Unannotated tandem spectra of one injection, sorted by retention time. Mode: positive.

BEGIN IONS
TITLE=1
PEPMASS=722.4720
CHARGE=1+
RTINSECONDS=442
108.0735 2
124.9375 7
160.1885 2
167.9796 26
176.9919 2
185.9909 9
261.0191 2
301.2105 3
362.8737 2
368.3751 2
401.2062 10
415.2212 6
423.1870 8
437.2050 2
466.2315 4
676.6863 2
679.4261 3
722.4713 100
END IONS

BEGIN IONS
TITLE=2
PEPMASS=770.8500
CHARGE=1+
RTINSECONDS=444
90.9768 36
158.9643 48
226.9518 100
294.9392 2
362.9261 17
430.9149 9
END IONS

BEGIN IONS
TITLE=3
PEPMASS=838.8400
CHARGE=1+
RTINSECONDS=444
90.9767 27
158.9642 51
226.9518 100
294.9390 5
362.9274 25
430.9152 13
END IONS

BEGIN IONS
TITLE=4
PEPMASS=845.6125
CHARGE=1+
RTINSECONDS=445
104.1211 3
189.0917 4
205.0861 5
207.1019 3
233.0817 21
251.0921 17
261.0759 17
279.0854 36
293.9988 3
297.0975 39
446.3194 4
785.5966 7
845.6125 100
END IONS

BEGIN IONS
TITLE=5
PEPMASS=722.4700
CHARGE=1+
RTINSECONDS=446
112.9754 2
124.9377 14
167.9797 34
176.9928 3
185.9899 5
401.2066 14
415.2222 5
423.1841 8
426.9433 3
466.2314 13
529.8945 3
544.5986 3
678.4797 3
679.4332 4
722.4710 100
END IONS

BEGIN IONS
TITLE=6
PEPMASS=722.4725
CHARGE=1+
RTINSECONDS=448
124.9378 10
142.9485 2
158.8505 2
167.9799 35
176.9917 2
185.9907 9
194.7736 2
301.2101 7
352.2839 2
401.2073 14
415.2243 8
423.1892 7
466.2332 10
480.2496 3
679.4319 2
722.4722 100
END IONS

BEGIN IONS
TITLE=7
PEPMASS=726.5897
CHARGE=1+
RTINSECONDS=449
163.0759 23
181.0498 40
207.0662 12
208.0721 5
209.0812 24
235.0596 9
253.0704 100
271.0815 8
309.1330 21
327.1438 6
449.3182 6
620.7872 5
687.3384 6
END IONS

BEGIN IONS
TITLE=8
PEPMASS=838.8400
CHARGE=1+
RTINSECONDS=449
90.9767 26
158.9644 54
226.9518 100
294.9386 3
362.9270 29
430.9144 18
END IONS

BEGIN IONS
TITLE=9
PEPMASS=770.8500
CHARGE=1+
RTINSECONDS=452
90.9767 32
158.9643 51
226.9520 100
294.9370 3
362.9271 18
430.9122 10
END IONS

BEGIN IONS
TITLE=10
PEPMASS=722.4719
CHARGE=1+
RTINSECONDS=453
124.9375 14
167.9798 28
185.9911 4
204.0797 2
244.7959 2
301.2130 7
401.2064 17
415.2236 3
423.1894 3
466.2331 7
486.4463 2
507.2054 2
679.4337 3
722.4732 100
END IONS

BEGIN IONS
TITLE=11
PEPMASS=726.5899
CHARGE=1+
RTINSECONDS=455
163.0757 4
181.0499 14
207.0659 4
235.0596 3
253.0704 24
301.8813 3
408.3104 3
522.3378 3
685.4375 100
END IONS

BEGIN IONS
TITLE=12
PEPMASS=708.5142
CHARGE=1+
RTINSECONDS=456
224.8353 3
327.0786 12
383.1404 41
439.2043 62
495.2659 100
551.3286 54
607.3057 5
607.3928 64
663.4551 47
END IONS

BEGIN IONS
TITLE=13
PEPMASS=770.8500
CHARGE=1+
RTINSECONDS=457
90.9767 32
158.9643 45
226.9518 100
294.9393 6
362.9269 22
430.9160 11
END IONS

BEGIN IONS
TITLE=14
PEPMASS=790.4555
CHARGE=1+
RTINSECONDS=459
124.9377 7
167.9802 22
185.9908 8
301.2114 3
325.9432 2
401.2060 14
415.2234 4
423.1882 4
437.1997 3
466.2323 9
644.2739 2
722.4723 100
END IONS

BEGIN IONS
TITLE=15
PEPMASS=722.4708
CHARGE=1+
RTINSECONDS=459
124.9376 19
142.9485 3
167.9799 38
176.9926 5
182.9794 1
185.9906 12
226.0222 3
287.1956 3
301.2116 7
401.2069 18
415.2223 7
423.1879 9
437.2040 6
466.2309 9
480.2448 3
679.4298 3
722.4717 100
END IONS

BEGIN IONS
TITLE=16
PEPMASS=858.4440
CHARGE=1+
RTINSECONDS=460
124.9377 10
142.9485 2
167.9799 27
176.9925 2
185.9905 9
226.0223 2
287.1964 2
301.2111 5
401.2065 13
415.2219 7
423.1881 5
466.2307 9
480.2453 3
679.4252 3
722.4720 100
END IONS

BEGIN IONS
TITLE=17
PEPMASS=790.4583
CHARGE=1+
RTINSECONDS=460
124.9377 8
167.9798 22
176.9923 3
185.9903 7
287.1949 2
301.2115 4
401.2068 10
415.2225 6
423.1878 6
437.2054 2
466.2305 7
480.2458 3
679.4286 2
722.4718 100
END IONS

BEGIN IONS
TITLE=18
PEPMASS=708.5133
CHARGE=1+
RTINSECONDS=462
124.9377 10
167.9798 29
185.9905 8
287.1968 2
327.0786 12
383.1416 26
387.1906 7
401.2077 11
409.1724 2
423.1891 7
439.2038 55
466.2313 6
495.2667 100
551.3291 66
567.5262 9
607.3925 72
663.4549 56
665.4132 3
END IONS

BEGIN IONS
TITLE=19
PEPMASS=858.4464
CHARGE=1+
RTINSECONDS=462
124.9378 6
167.9800 22
176.9926 2
185.9906 7
301.2116 4
401.2067 11
415.2235 5
423.1880 4
437.2047 2
466.2313 7
480.2486 2
679.4294 2
722.4720 100
END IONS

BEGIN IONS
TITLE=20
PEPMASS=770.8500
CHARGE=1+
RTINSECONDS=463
90.9767 30
158.9642 47
226.9518 100
294.9385 5
362.9266 21
430.9141 12
END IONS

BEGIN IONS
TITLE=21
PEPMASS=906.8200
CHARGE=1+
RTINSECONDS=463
90.9767 26
158.9643 39
226.9518 100
294.9391 4
362.9270 26
430.9142 19
498.9019 3
END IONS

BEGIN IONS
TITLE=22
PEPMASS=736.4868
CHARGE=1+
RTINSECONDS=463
124.9377 12
142.9480 2
167.9798 25
176.9928 2
181.9953 13
185.9903 7
287.1965 1
315.2272 5
401.2056 10
423.1876 11
429.2390 5
437.2065 4
451.2224 2
466.2303 10
494.2654 2
679.4279 4
693.4534 3
736.4878 100
END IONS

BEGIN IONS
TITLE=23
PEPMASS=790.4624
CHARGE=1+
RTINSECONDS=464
81.0702 4
90.9769 3
95.0857 3
124.9371 3
167.9799 15
176.9917 4
185.9905 5
313.2728 3
401.2071 11
523.4703 13
722.4724 100
END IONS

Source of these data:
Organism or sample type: Bacillus subtilis
Mass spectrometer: Q Exactive
Medium: LB
Study: Bacilus subtilis fungus interaction II
Tags: B. subtilis, non-targted metabolomics, Microbe-Microbe interaction, Chemical Ecology
